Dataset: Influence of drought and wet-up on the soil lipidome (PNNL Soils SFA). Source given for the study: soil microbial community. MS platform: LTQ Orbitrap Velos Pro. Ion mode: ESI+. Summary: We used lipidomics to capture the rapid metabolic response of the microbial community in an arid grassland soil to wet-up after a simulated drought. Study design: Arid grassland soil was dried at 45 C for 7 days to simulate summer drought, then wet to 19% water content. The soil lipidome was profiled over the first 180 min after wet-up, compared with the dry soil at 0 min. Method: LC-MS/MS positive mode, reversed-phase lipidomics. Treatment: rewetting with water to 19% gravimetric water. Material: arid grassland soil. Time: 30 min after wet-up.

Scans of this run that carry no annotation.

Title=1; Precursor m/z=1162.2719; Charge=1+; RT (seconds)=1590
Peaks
580.776/576
581.678/999
582.608/543

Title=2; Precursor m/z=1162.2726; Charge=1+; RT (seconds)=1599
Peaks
580.637/505
581.641/999
582.644/501

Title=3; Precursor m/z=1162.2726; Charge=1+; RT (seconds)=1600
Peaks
580.706/534
581.671/999
582.633/527

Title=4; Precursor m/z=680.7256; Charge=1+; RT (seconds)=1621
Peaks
323.403/849
324.402/999
325.379/153
424.490/228
438.517/225
644.757/48
662.821/692
663.814/157

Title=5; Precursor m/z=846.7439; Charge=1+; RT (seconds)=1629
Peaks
443.401/56
546.477/51
547.503/97
548.567/115
549.483/219
550.544/414
551.537/439
561.533/118
563.555/42
571.562/53
572.540/194
573.520/281
574.542/208
575.543/319
576.581/80
577.573/96
579.500/46
580.439/45
601.528/69
811.809/203
828.947/351
829.776/999

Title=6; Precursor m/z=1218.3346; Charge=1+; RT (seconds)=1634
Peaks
608.668/499
609.671/999
610.674/480

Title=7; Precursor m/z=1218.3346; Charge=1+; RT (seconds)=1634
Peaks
608.804/508
609.751/999
610.697/484

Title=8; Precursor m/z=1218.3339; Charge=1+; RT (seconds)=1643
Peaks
608.669/509
609.671/999
610.675/500

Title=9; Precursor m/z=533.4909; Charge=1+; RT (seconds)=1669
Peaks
121.051/134
123.047/150
135.015/162
137.054/121
149.155/159
163.191/167
165.026/82
177.127/150
191.103/155
205.114/91
235.163/88
237.230/118
261.198/431
279.186/810
295.311/158
465.259/167
477.360/85
491.572/74
497.500/83
515.407/452
516.432/84
533.485/999

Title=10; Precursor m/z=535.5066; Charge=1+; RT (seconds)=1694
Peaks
121.111/108
123.088/183
135.090/216
137.085/165
141.109/121
149.099/191
151.078/111
177.077/120
191.181/147
219.182/127
225.170/170
237.206/108
251.220/113
261.199/394
279.188/999
281.227/348
293.187/267
297.286/124
299.175/151
411.329/111
467.347/792
517.406/465

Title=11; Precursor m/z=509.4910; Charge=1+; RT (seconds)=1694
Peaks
99.108/162
109.128/232
111.138/205
127.169/157
137.042/262
141.032/260
151.120/107
155.133/276
169.146/187
183.065/122
193.166/122
211.234/325
225.202/127
243.230/187
249.200/382
253.215/131
267.206/999
283.221/562
441.262/178
473.330/119
491.395/480
492.144/142

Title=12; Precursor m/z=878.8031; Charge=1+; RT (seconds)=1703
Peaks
577.634/311
578.596/940
579.570/999
591.579/73
592.606/49
593.602/59
603.641/118
604.573/411
605.574/573
606.607/43
607.554/45
860.939/209
861.844/272

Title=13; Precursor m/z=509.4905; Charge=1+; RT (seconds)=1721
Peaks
109.141/222
113.139/176
123.150/220
125.067/240
127.070/238
137.084/243
141.149/299
151.125/151
155.167/172
165.187/140
169.182/192
183.163/143
193.140/103
211.205/549
225.152/81
243.141/134
249.176/434
267.289/999
283.247/732
441.237/202
449.471/88
491.401/211

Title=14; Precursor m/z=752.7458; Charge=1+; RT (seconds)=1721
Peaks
481.419/38
507.548/18
509.503/213
510.348/19
527.545/114
665.668/21
694.777/17
734.685/347
735.682/270
752.739/999

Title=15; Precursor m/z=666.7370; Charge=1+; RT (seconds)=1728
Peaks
648.049/999
649.074/78

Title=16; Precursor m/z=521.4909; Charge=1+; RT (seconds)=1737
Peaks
109.078/135
111.124/174
121.066/204
123.044/265
135.079/233
137.138/188
141.131/124
149.026/147
163.168/142
191.201/103
225.239/286
237.232/228
249.189/111
251.204/131
261.322/445
265.188/233
267.215/207
279.223/999
283.299/173
293.235/411
295.332/308
503.441/421

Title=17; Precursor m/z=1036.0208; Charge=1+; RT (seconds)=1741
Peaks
475.474/106
489.519/105
493.514/89
507.504/99
511.461/156
525.482/175
529.584/52
543.588/44
567.603/66
581.536/110
585.540/87
599.590/101
603.623/47
617.517/79
944.091/140
962.013/435
980.039/40
999.990/47
1017.981/999

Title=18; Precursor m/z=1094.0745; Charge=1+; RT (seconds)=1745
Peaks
665.744/49
725.812/59
813.553/41
819.770/41
837.316/53
951.890/60
1047.960/43
1058.035/162
1076.009/999
1076.867/156

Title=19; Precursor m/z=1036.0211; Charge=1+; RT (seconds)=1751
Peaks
475.530/104
489.513/89
493.453/79
507.549/93
511.521/165
525.631/170
529.540/76
543.644/58
567.576/54
581.614/114
585.705/78
599.581/121
617.603/79
944.059/128
962.065/383
1018.008/999
1018.873/110

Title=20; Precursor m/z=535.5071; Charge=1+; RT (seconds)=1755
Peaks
121.026/123
123.087/111
135.123/118
149.054/135
163.101/94
177.104/77
211.000/83
225.263/130
239.180/145
247.240/103
261.218/296
265.260/483
275.223/114
279.199/601
293.311/345
296.278/180
297.259/170
309.285/118
343.113/81
399.298/162
467.300/999
517.459/459

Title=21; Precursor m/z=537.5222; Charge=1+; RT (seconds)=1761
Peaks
123.124/339
125.145/322
127.110/246
141.152/279
151.060/301
155.155/219
169.215/206
183.190/242
211.231/620
225.166/292
249.241/501
267.261/674
271.326/232
280.278/170
281.223/316
295.244/186
311.256/999
469.455/196
504.236/237
519.570/789
520.236/338
527.911/170

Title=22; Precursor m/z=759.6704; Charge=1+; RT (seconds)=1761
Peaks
665.663/288
683.719/403
701.672/999
741.833/44

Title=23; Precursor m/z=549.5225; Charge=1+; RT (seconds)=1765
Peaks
121.074/96
123.126/118
135.013/160
137.087/91
149.062/188
163.183/84
177.126/79
191.176/68
205.202/72
261.162/235
279.191/599
293.262/121
311.300/118
321.313/71
341.297/81
357.248/77
413.332/116
425.267/115
481.262/999
530.714/67
531.451/387
532.336/101

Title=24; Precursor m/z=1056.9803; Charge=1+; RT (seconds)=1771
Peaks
800.774/65
844.840/42
1011.175/43
1014.723/48
1021.132/115
1038.941/999
1039.951/341

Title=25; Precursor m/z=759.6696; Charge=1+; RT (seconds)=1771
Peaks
665.658/307
683.663/429
701.652/999
741.785/48

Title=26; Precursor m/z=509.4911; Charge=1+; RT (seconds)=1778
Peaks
109.106/294
111.145/146
123.073/261
125.125/260
127.126/218
137.173/190
139.180/119
141.142/421
155.173/293
165.112/179
197.121/113
211.100/410
243.169/114
249.183/353
253.282/137
267.205/999
283.276/914
385.159/165
441.329/208
491.407/374
492.287/217
509.499/776

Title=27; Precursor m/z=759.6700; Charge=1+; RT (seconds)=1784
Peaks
665.648/312
683.711/385
701.634/999

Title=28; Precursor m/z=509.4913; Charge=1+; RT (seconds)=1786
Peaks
109.117/172
113.052/140
123.051/382
127.052/147
137.183/143
139.089/66
141.106/251
151.142/84
153.080/67
193.236/70
197.198/42
211.140/365
225.201/120
243.282/146
249.225/366
267.226/999
283.235/697
369.291/50
385.273/40
441.365/108
491.392/482
492.451/65

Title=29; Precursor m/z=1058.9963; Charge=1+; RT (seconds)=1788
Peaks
243.198/14
255.317/12
586.857/12
677.628/12
753.347/12
774.771/14
781.442/23
802.849/36
820.922/17
878.969/18
916.051/12
1007.150/11
1010.870/13
1017.273/32
1018.143/19
1023.119/25
1024.099/36
1031.068/12
1040.457/27
1041.073/238
1042.096/172
1058.990/999

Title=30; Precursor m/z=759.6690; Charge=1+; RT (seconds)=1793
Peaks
665.616/308
683.643/414
701.646/999
